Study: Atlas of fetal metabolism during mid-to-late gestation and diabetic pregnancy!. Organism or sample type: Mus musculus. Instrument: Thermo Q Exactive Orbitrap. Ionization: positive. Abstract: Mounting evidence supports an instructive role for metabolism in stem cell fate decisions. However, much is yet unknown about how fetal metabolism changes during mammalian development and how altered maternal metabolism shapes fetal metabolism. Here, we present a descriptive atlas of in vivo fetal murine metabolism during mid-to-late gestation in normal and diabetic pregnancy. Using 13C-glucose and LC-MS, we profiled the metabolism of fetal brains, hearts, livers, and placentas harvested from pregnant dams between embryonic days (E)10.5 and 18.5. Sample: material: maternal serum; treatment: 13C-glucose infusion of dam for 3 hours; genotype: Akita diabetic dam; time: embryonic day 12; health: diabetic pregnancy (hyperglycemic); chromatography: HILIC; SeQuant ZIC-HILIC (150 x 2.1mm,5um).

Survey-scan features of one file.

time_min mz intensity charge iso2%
7.07 156.129 4.1e5 - -
7.07 156.069 3.9e5 - -
7.07 120.101 3.9e5 - -
7.07 156.026 3.8e5 - -
7.07 120.032 3.7e5 - -
7.07 120.052 3.5e5 - -
7.07 488.176 2.9e5 1 -
7.07 494.196 2.5e5 1 -
7.07 174.087 1.8e5 - -
7.07 321.138 1.8e5 - -
7.07 156.067 1.6e5 - -
7.07 390.104 1.2e5 - -
7.07 490.182 1.1e5 - -
7.07 82.052 1.1e5 - -
7.07 491.186 9.5e4 - -
7.07 487.180 9.0e4 - -
7.07 396.124 8.0e4 - -
7.07 263.073 6.7e4 - -
7.07 493.201 6.5e4 - -
7.07 222.057 5.9e4 - -
7.12 391.100 4.0e5 1 -
7.12 397.120 3.6e5 1 17
7.12 250.099 2.1e5 - -
7.12 393.106 1.3e5 - -
7.12 120.084 9.3e4 - -
7.12 403.140 8.9e4 - -
7.12 304.149 8.5e4 - -
7.12 407.074 7.7e4 - -
7.12 247.088 7.3e4 - -
7.12 257.999 6.6e4 - -
7.12 203.084 6.1e4 - -
7.12 400.130 5.3e4 - -
7.12 111.068 5.0e4 - -
7.12 293.097 4.7e4 - -
7.17 156.127 3.8e5 - -
7.17 386.144 3.3e5 1 29
7.17 208.069 3.0e5 - -
7.17 132.026 2.2e5 - -
7.17 156.090 1.8e5 - -
7.17 385.121 1.6e5 - -
7.17 156.063 1.6e5 - -
7.17 156.103 1.5e5 - -
7.17 394.110 1.4e5 - -
7.17 472.133 1.3e5 - -
7.17 168.096 1.2e5 - -
7.17 185.103 1.1e5 - -
7.17 343.152 1.0e5 - -
7.17 385.148 1.0e5 - -
7.17 395.155 9.8e4 - -
7.17 222.036 9.0e4 - -
7.17 388.131 8.1e4 - -
7.17 970.697 7.5e4 - -
7.17 211.076 5.2e4 - -
7.22 156.084 3.7e5 - -
7.22 392.165 3.0e5 1 -
7.22 287.089 3.0e5 1 -
7.22 225.046 2.4e5 - -
7.22 90.046 2.2e5 - -
7.22 386.125 1.5e5 1 -
7.22 86.060 1.5e5 - -
7.22 289.096 1.2e5 - -
7.22 114.055 8.0e4 - -
7.22 163.079 7.8e4 - -
7.22 283.040 7.4e4 - -
7.22 391.170 6.9e4 - -
7.22 392.145 6.8e4 - -
7.22 203.021 6.5e4 - -
7.22 248.094 6.1e4 - -
7.27 148.003 3.8e5 - -
7.27 90.032 2.2e5 - -
7.27 279.147 2.0e5 - -
7.27 90.045 1.7e5 - -
7.27 265.030 6.9e4 - -
7.27 131.081 5.3e4 - -
7.32 314.145 4.1e5 - -
7.32 132.086 4.0e5 - -
7.32 132.096 3.9e5 - -
7.32 263.145 3.6e5 - -
7.32 218.079 2.9e5 - -
7.32 458.165 2.0e5 1 -
7.32 464.186 1.6e5 - -
7.32 343.163 1.2e5 - -
7.32 461.175 1.1e5 - -
7.32 398.019 1.1e5 - -
7.32 389.154 1.0e5 - -
7.32 72.056 9.6e4 - -
7.32 324.527 9.4e4 - -
7.32 87.079 9.0e4 - -
7.32 291.117 7.8e4 - -
7.36 147.050 4.1e5 - -
7.36 114.066 3.6e5 - -
7.36 465.097 3.0e5 - -
7.36 388.032 1.9e5 - -
7.36 151.069 1.8e5 - -
7.36 773.074 1.8e5 - -
7.36 590.111 1.6e5 - -
7.36 253.031 1.2e5 - -
7.36 126.059 1.2e5 - -
7.36 262.020 8.2e4 - -
7.36 164.091 8.0e4 - -
7.36 273.018 5.3e4 - -
7.42 376.050 3.8e5 - -
7.42 108.011 3.2e5 - -
7.42 501.064 3.1e5 - -
7.42 626.078 2.6e5 - -
7.42 398.031 1.7e5 - -
7.42 518.090 1.4e5 - -
7.42 751.091 1.1e5 - -
7.42 127.021 9.0e4 - -
7.42 398.185 5.9e4 - -
7.46 129.066 3.8e5 - -
7.46 132.098 3.8e5 - -
7.46 132.088 2.2e5 - -
7.46 523.047 1.9e5 - -
7.46 126.037 1.3e5 - -
7.46 217.129 1.1e5 - -
7.46 110.027 8.7e4 - -
7.46 131.013 5.4e4 - -
7.51 130.033 3.9e5 1 24
7.51 130.088 3.5e5 - -
7.51 130.055 2.2e5 - -
7.51 189.123 1.6e5 - -
7.51 130.068 1.5e5 - -
7.51 131.047 1.2e5 - -
7.51 225.122 1.1e5 - -
7.51 329.081 1.1e5 - -
7.51 517.194 7.7e4 - -
7.51 125.984 7.7e4 - -
7.51 198.065 6.0e4 - -
7.51 618.180 5.9e4 - -
7.51 203.039 5.4e4 - -
7.51 353.154 4.8e4 - -
7.56 130.066 3.9e5 1 -
7.56 171.076 3.1e5 - -
7.56 130.010 2.9e5 - -
7.56 521.207 1.3e5 - -
7.56 762.242 1.2e5 1 -
7.56 130.030 1.1e5 - -
7.56 86.051 1.1e5 - -
7.56 185.032 1.0e5 - -
7.56 258.075 9.8e4 - -
7.56 130.057 7.2e4 - -
7.56 75.031 6.5e4 - -
7.56 87.056 6.4e4 - -
7.56 151.083 5.9e4 - -
7.62 268.102 3.8e5 1 16
7.62 155.042 3.6e5 - -
7.62 147.062 2.7e5 - -
7.62 274.122 1.5e5 - -
7.62 130.054 1.4e5 - -
7.62 515.187 1.3e5 1 -
7.62 338.154 1.3e5 - -
7.62 173.091 1.1e5 - -
7.62 152.047 9.3e4 - -
7.62 130.040 9.2e4 - -
7.62 278.124 8.5e4 - -
7.62 161.091 8.3e4 - -
7.62 238.091 6.6e4 - -
7.62 261.144 6.4e4 - -
7.66 239.063 3.2e5 - -
7.66 358.163 2.5e5 - -
7.66 295.113 1.9e5 - -
7.66 161.128 1.4e5 - -
7.66 146.092 1.2e5 - -
7.66 301.133 8.8e4 - -
7.71 292.113 3.8e5 - -
7.71 208.117 2.8e5 1 -
7.71 143.118 1.3e5 - -
7.71 214.137 1.2e5 - -
7.71 456.058 1.2e5 - -
7.71 440.081 1.2e5 - -
7.71 222.107 7.8e4 - -
7.76 219.097 3.8e5 1 -
7.76 320.144 1.2e5 - -
7.76 495.129 1.1e5 - -
7.76 217.045 8.9e4 - -
7.76 264.053 6.0e4 - -
7.81 308.090 2.9e5 - -
7.81 547.118 2.0e5 - -
7.81 346.019 1.4e5 - -
7.81 514.117 1.4e5 - -
7.81 265.023 1.1e5 - -
7.81 477.113 8.2e4 - -
7.81 143.081 6.5e4 - -
7.81 326.107 5.3e4 - -
7.81 315.031 4.7e4 - -
7.86 71.677 3.7e5 - -
7.86 293.031 3.2e5 - -
7.86 291.084 2.2e5 - -
7.86 293.065 2.0e5 - -
7.86 315.133 1.8e5 - -
7.86 618.110 1.8e5 - -
7.86 464.081 1.8e5 - -
7.86 256.057 1.5e5 - -
7.86 315.042 1.2e5 - -
7.86 602.133 1.1e5 1 -
7.86 271.569 1.1e5 - -
7.86 88.038 1.1e5 - -
7.86 314.993 8.7e4 - -
7.86 259.066 6.6e4 - -
7.86 105.074 4.2e4 - -
7.86 100.076 3.5e4 - -
7.90 661.582 3.2e5 - -
7.90 315.210 3.2e5 - -
7.90 334.042 2.6e5 - -
7.90 331.545 1.8e5 - -
7.90 330.965 1.7e5 - -
7.90 297.005 1.4e5 - -
7.90 374.103 1.3e5 - -
7.90 97.992 1.2e5 - -
7.90 802.132 1.0e5 2 -
7.90 481.085 1.0e5 - -
7.90 624.133 9.8e4 - -
7.90 498.560 9.0e4 - -
7.90 207.159 6.0e4 - -
7.90 240.142 5.3e4 - -
7.95 323.055 3.9e5 2 -
7.95 353.025 3.8e5 - -
7.95 175.031 2.9e5 - -
7.95 376.063 2.8e5 - -
7.95 810.122 2.5e5 2 -
7.95 637.113 2.5e5 2 -
7.95 287.054 2.5e5 - -
7.95 82.760 2.4e5 - -
7.95 480.084 2.3e5 2 -
7.95 337.049 2.2e5 - -
7.95 649.096 2.2e5 1 -
7.95 420.108 2.1e5 - -
7.95 339.034 2.1e5 - -
7.95 406.075 1.7e5 - -
7.95 991.117 1.6e5 - -
7.95 393.044 1.5e5 - -
7.95 78.766 1.4e5 - -
7.95 71.789 1.4e5 - -
7.95 813.116 1.3e5 - -
7.95 328.081 1.3e5 - -
7.95 342.028 1.3e5 - -
7.95 332.093 1.3e5 - -
7.95 166.026 1.2e5 - -
7.95 73.564 1.1e5 - -
7.95 623.133 1.0e5 - -
7.95 944.185 9.7e4 - -
7.95 507.047 9.7e4 - -
7.95 125.985 8.6e4 - -
7.95 433.024 8.5e4 - -
7.95 943.185 8.1e4 - -
7.95 175.071 7.7e4 - -
7.95 146.043 7.6e4 - -
7.95 975.640 7.2e4 - -
7.95 299.001 6.5e4 - -
7.95 86.060 5.2e4 - -
8.01 415.051 2.8e5 - -
8.01 829.094 2.4e5 - -
8.01 818.109 2.2e5 2 -
8.01 247.092 2.0e5 - -
8.01 139.018 1.7e5 - -
8.01 587.097 1.1e5 - -
8.01 827.093 9.1e4 - -
8.01 114.055 9.0e4 - -
8.01 292.010 7.6e4 - -
8.01 420.318 6.9e4 - -
8.01 383.216 6.2e4 - -
8.01 228.123 5.5e4 - -
8.01 301.001 5.3e4 - -
8.06 371.074 1.4e5 - -
8.06 294.232 1.2e5 - -
8.06 980.443 1.1e5 - -
8.06 76.040 1.1e5 - -
8.06 653.630 1.1e5 3 -
8.06 116.107 9.7e4 - -
8.06 490.161 8.8e4 - -
8.06 187.126 8.7e4 - -
8.06 222.079 8.6e4 - -
8.11 176.127 1.7e5 - -
8.11 176.164 1.6e5 - -
8.11 168.043 1.2e5 - -
8.11 235.130 1.2e5 - -
8.11 164.091 1.0e5 - -
8.11 235.188 1.0e5 - -
8.11 506.139 9.7e4 - -
8.11 384.113 7.6e4 - -
8.17 177.100 2.4e5 - -
8.17 179.113 2.1e5 - -
8.17 298.087 2.1e5 - -
8.17 113.071 1.9e5 - -
8.17 236.089 1.1e5 - -
8.17 363.034 1.0e5 - -
8.17 213.094 6.9e4 - -
8.17 70.065 5.9e4 - -
8.17 115.087 4.1e4 - -
8.17 133.097 4.1e4 - -
8.22 176.078 2.1e5 - -
8.22 176.095 1.6e5 - -
8.22 176.096 1.4e5 - -
8.22 387.189 9.2e4 - -
8.22 234.995 8.0e4 - -
8.22 351.108 6.7e4 - -
8.22 176.092 6.2e4 - -
8.22 685.046 6.1e4 - -
8.22 198.084 5.8e4 - -
8.22 119.090 3.9e4 - -
8.22 344.013 3.7e4 - -
8.22 687.043 3.6e4 - -
8.28 286.103 2.0e5 - -
8.28 334.081 1.9e5 - -
8.28 176.041 1.6e5 - -
8.28 329.082 4.7e4 - -
8.28 255.046 4.7e4 - -
8.28 212.074 4.5e4 - -
8.28 238.091 4.1e4 - -
8.28 256.263 3.8e4 - -
8.28 106.086 2.5e4 - -
8.28 143.081 2.1e4 - -
8.28 131.053 1.7e4 - -
8.32 354.011 2.0e5 - -
8.32 212.012 1.2e5 - -
8.32 88.112 6.1e4 - -
8.32 157.080 5.6e4 - -
8.32 366.169 5.1e4 - -
8.32 376.992 4.3e4 - -
8.32 314.931 4.0e4 - -
8.32 560.077 3.8e4 - -
8.32 245.112 3.7e4 - -
8.32 201.159 2.5e4 - -
8.32 270.100 2.4e4 - -
8.32 166.086 2.0e4 - -
8.32 173.165 1.8e4 - -
8.32 182.093 1.7e4 - -
8.37 360.149 1.3e5 1 -
8.37 145.049 9.7e4 - -
8.37 190.047 5.5e4 - -
8.37 247.128 5.3e4 - -
8.37 144.982 4.2e4 - -
8.37 195.002 3.0e4 - -
8.37 134.081 2.8e4 - -
8.37 226.037 2.8e4 - -
8.37 310.112 2.4e4 - -
8.37 503.057 2.3e4 - -
8.37 704.019 1.9e4 - -
8.43 205.082 1.1e5 - -
8.43 279.128 9.1e4 - -
8.43 371.996 7.2e4 - -
8.43 230.140 5.0e4 - -
8.43 212.065 4.2e4 - -
8.43 163.060 3.6e4 - -
8.43 212.053 3.5e4 - -
8.43 212.111 2.8e4 - -
8.43 141.113 1.7e4 - -
8.43 148.097 1.6e4 - -
8.48 239.138 3.8e5 - -
8.48 212.061 1.4e5 - -
8.48 195.042 1.1e5 - -
8.48 256.165 1.0e5 - -
8.48 305.145 8.9e4 - -
8.48 680.051 7.7e4 1 -
8.48 212.010 7.6e4 - -
8.48 370.998 6.6e4 - -
8.48 215.094 5.7e4 - -
8.48 315.018 5.6e4 - -
8.48 215.066 5.5e4 - -
8.48 679.053 5.2e4 - -
8.48 212.137 4.7e4 - -
8.48 146.027 4.5e4 - -
8.48 663.076 3.6e4 - -
8.48 212.049 3.0e4 - -
8.48 154.044 2.7e4 - -
8.48 206.066 2.6e4 - -
8.48 76.076 2.4e4 - -
8.48 372.993 2.4e4 - -
8.48 102.092 2.3e4 - -
8.48 210.061 2.0e4 - -
8.48 141.091 2.0e4 - -
8.48 142.086 1.9e4 - -
8.48 343.123 1.9e4 - -
8.48 342.201 1.9e4 - -
8.48 174.112 1.7e4 - -
8.48 170.092 1.6e4 - -
8.48 107.070 1.6e4 - -
8.48 165.113 1.6e4 - -
8.48 156.102 1.6e4 - -
8.48 128.070 1.4e4 - -
8.54 212.043 3.5e5 - -
8.54 428.035 2.0e5 1 -
8.54 212.177 1.2e5 - -
8.54 326.126 1.0e5 1 -
8.54 329.094 1.0e5 - -
8.54 212.084 1.0e5 - -
8.54 168.029 5.5e4 - -
8.54 315.227 5.4e4 - -
8.54 332.146 4.6e4 - -
8.54 212.081 4.5e4 - -
8.54 172.071 3.6e4 - -
8.54 365.104 3.4e4 - -
8.54 228.195 2.5e4 - -
8.54 541.080 2.3e4 - -
8.54 177.112 1.8e4 - -
8.54 78.769 1.7e4 - -
8.54 193.097 1.5e4 - -
8.59 164.066 1.8e5 1 -
8.59 126.103 1.4e5 - -
